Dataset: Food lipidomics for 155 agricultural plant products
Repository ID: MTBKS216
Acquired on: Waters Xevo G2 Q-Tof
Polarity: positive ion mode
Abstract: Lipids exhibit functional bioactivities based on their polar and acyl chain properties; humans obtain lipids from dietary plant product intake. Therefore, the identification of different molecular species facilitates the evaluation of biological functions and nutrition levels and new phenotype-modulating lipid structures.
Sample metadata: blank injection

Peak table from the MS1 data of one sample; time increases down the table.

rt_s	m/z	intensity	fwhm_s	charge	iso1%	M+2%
380	207.161	3.9e2	5	-	-	-
380	419.312	2.1e2	1	-	-	-
380	342.260	1.5e2	2	-	-	-
380	209.074	1.7e2	3	-	-	-
380	158.155	1.7e2	8	-	-	-
380	327.083	1.4e2	2	-	-	-
381	607.560	2.0e2	4	-	-	-
381	241.202	2.7e2	2	-	-	-
381	219.173	1.9e2	2	-	-	-
381	196.998	1.7e2	2	-	-	-
381	142.937	1.2e2	3	-	-	-
381	139.121	3.0e2	2	-	-	-
381	171.129	2.5e2	2	-	-	-
382	199.168	3.2e2	3	-	-	-
382	267.161	2.4e2	2	-	-	-
382	690.492	3.4e2	5	1	71	-
382	141.091	2.2e2	2	-	-	-
382	187.134	1.6e2	2	-	-	-
382	187.125	4.3e2	2	-	-	-
383	833.256	4.1e2	2	-	-	-
383	153.093	2.8e2	1	-	-	-
383	871.568	5.5e2	1	1	64	-
383	834.251	3.7e2	2	-	-	-
383	338.348	3.8e2	2	-	-	-
384	832.236	5.3e2	2	-	-	-
384	241.198	2.1e2	3	-	-	-
384	715.520	1.6e2	2	-	-	-
384	690.509	2.8e2	6	-	-	-
384	171.139	2.5e2	1	-	-	-
385	129.102	5.1e2	2	-	-	-
385	871.584	3.5e2	2	-	-	-
385	111.093	1.4e2	2	-	-	-
385	130.051	1.8e2	5	-	-	-
385	207.163	3.2e2	3	-	-	-
385	647.454	2.3e2	1	-	-	-
386	183.102	2.7e2	1	-	-	-
386	169.131	3.9e2	2	-	-	-
386	171.149	3.5e2	3	-	-	-
386	219.175	3.3e2	1	-	-	-
386	167.037	2.9e2	2	-	-	-
387	832.256	1.7e2	1	-	-	-
387	197.003	1.4e2	2	-	-	-
387	188.199	1.5e2	4	-	-	-
387	413.259	2.3e2	6	-	-	-
387	195.129	1.8e2	2	-	-	-
388	207.151	3.0e2	1	-	-	-
388	118.085	2.8e2	1	-	-	-
388	111.090	2.0e2	1	-	-	-
388	183.144	4.7e2	3	-	-	-
388	688.489	2.1e2	6	-	-	-
388	371.313	1.7e2	2	-	-	-
388	691.503	1.4e2	5	-	-	-
388	139.044	2.6e2	2	-	-	-
388	182.986	2.4e2	2	-	-	-
388	427.374	2.2e2	2	-	-	-
388	328.325	2.0e2	2	-	-	-
388	198.154	1.9e2	2	-	-	-
388	279.084	1.3e2	2	-	-	-
389	327.072	1.6e2	1	-	-	-
389	199.172	2.9e2	5	-	-	-
389	271.272	2.2e2	2	-	-	-
390	171.146	3.5e2	2	-	-	-
390	153.128	2.0e2	5	-	-	-
390	139.118	1.9e2	2	-	-	-
390	169.135	2.8e2	2	-	-	-
390	219.172	2.2e2	2	-	-	-
390	198.162	2.0e2	2	-	-	-
390	230.244	1.2e2	3	-	-	-
391	209.076	2.9e2	2	-	-	-
391	186.046	5.4e2	2	-	-	-
391	207.163	5.1e2	1	-	-	-
391	251.134	1.9e2	3	-	-	-
391	207.155	1.7e2	2	-	-	-
391	871.591	1.4e2	4	-	-	-
391	690.498	2.7e2	3	-	-	-
392	773.273	4.8e2	4	1	65	57
392	234.054	2.7e2	2	-	-	-
392	197.000	1.9e2	2	-	-	-
393	207.160	2.5e2	2	-	-	-
393	338.333	3.5e2	2	-	-	-
393	171.151	4.5e2	1	-	-	-
393	427.371	2.9e2	3	-	-	-
394	157.126	1.6e2	3	-	-	-
394	229.143	1.3e2	2	-	-	-
394	157.091	1.2e2	5	-	-	-
394	773.250	1.2e2	1	-	-	-
394	183.099	2.4e2	2	-	-	-
394	392.287	5.5e2	3	-	-	-
394	427.388	1.4e2	2	-	-	-
395	149.018	3.3e2	2	-	-	-
395	130.050	2.2e2	1	-	-	-
395	188.202	2.6e2	2	-	-	-
395	871.584	1.3e2	2	1	73	-
395	279.155	4.1e2	2	-	-	-
395	279.090	2.4e2	2	-	-	-
395	714.488	2.2e2	2	-	-	-
395	714.522	2.2e2	3	-	-	-
395	219.176	2.1e2	2	-	-	-
395	715.507	1.6e2	3	-	-	-
396	195.124	5.1e2	2	-	-	-
396	171.152	4.2e2	3	-	-	-
396	199.166	2.9e2	1	-	-	-
396	197.040	2.4e2	1	-	-	-
396	153.127	2.2e2	1	-	-	-
396	338.340	5.4e2	2	-	-	-
396	209.075	3.8e2	2	-	-	-
396	129.100	3.5e2	3	-	-	-
396	207.165	2.5e2	2	-	-	-
396	197.001	1.3e2	1	-	-	-
396	169.136	1.7e2	2	-	-	-
396	219.172	1.2e2	3	-	-	-
397	141.091	1.2e2	3	-	-	-
397	139.112	2.1e2	4	-	-	-
397	177.055	1.2e2	2	-	-	-
397	690.506	2.0e2	6	-	-	-
397	139.049	1.9e2	3	-	-	-
398	265.144	5.2e2	2	-	-	-
398	171.147	4.3e2	2	-	-	-
398	449.345	1.2e2	2	-	-	-
399	169.134	2.8e2	2	-	-	-
399	188.204	1.2e2	2	-	-	-
399	712.492	2.0e2	4	-	-	-
399	339.333	1.4e2	3	-	-	-
399	279.161	4.0e2	4	-	-	-
399	129.106	2.9e2	2	-	-	-
399	195.120	2.1e2	2	-	-	-
399	169.092	1.3e2	2	-	-	-
399	167.034	4.1e2	4	-	-	-
399	200.059	1.4e2	2	-	-	-
400	172.101	2.9e2	1	-	-	-
400	714.499	2.3e2	1	-	-	-
400	111.093	1.5e2	5	-	-	-
400	199.173	2.6e2	3	-	-	-
400	279.166	2.4e2	3	-	-	-
400	155.974	2.4e2	2	-	-	-
400	419.311	1.4e2	2	-	-	-
401	169.133	2.7e2	1	-	-	-
401	691.520	1.5e2	3	-	-	-
401	413.259	3.0e2	2	-	-	-
401	139.129	1.6e2	2	-	-	-
401	171.131	1.3e2	3	-	-	-
401	872.574	1.3e2	2	-	-	-
402	690.512	2.8e2	1	-	-	-
402	209.074	1.9e2	2	-	-	-
402	338.343	4.4e2	4	-	-	-
402	209.078	2.0e2	3	-	-	-
402	139.124	1.5e2	3	-	-	-
402	183.101	1.3e2	3	-	-	-
402	219.173	2.3e2	1	-	-	-
402	199.166	1.3e2	2	-	-	-
403	191.070	3.0e2	2	-	-	-
403	197.035	1.2e2	2	-	-	-
403	871.571	1.2e2	5	-	-	-
403	241.206	4.2e2	1	-	-	-
403	139.118	1.6e2	2	-	-	-
403	183.144	1.3e2	2	-	-	-
403	129.107	2.4e2	4	-	-	-
404	131.038	1.6e2	2	-	-	-
404	419.317	1.5e2	3	-	-	-
404	129.102	3.4e2	5	-	-	-
404	139.052	3.3e2	2	-	-	-
404	714.483	2.3e2	3	-	-	-
404	691.505	2.0e2	2	-	-	-
404	130.051	2.2e2	1	-	-	-
405	413.273	3.9e2	1	-	-	-
405	167.031	4.0e2	3	-	-	-
405	207.161	3.2e2	3	-	-	-
405	371.314	1.8e2	4	-	-	-
405	167.040	4.7e2	2	-	-	-
405	129.098	2.9e2	1	-	-	-
405	229.142	1.2e2	2	-	-	-
406	197.001	4.8e2	1	-	-	-
406	690.498	4.7e2	2	-	-	-
406	169.138	2.5e2	2	-	-	-
406	139.123	2.0e2	2	-	-	-
407	142.938	1.7e2	2	-	-	-
407	427.368	1.5e2	2	-	-	-
407	427.377	2.7e2	3	-	-	-
407	155.974	1.6e2	1	-	-	-
407	207.158	3.8e2	2	-	-	-
407	688.484	2.9e2	1	-	-	-
407	241.207	2.4e2	2	-	-	-
408	169.134	2.0e2	1	-	-	-
408	198.162	1.2e2	3	-	-	-
408	280.157	1.6e2	2	-	-	-
408	111.093	1.4e2	3	-	-	-
408	170.136	5.5e2	2	-	-	-
408	171.126	1.7e2	3	-	-	-
408	183.148	1.3e2	3	-	-	-
409	401.215	1.2e2	3	-	-	-
409	199.136	1.3e2	2	-	-	-
409	199.171	3.2e2	2	-	-	-
409	545.354	1.5e2	1	-	-	-
410	907.287	2.2e2	1	-	-	-
410	171.148	4.1e2	4	-	-	-
410	156.119	1.7e2	2	-	-	-
410	207.162	3.0e2	3	-	-	-
410	237.107	2.4e2	1	-	-	-
410	716.527	1.6e2	2	-	-	-
410	695.471	1.4e2	2	-	-	-
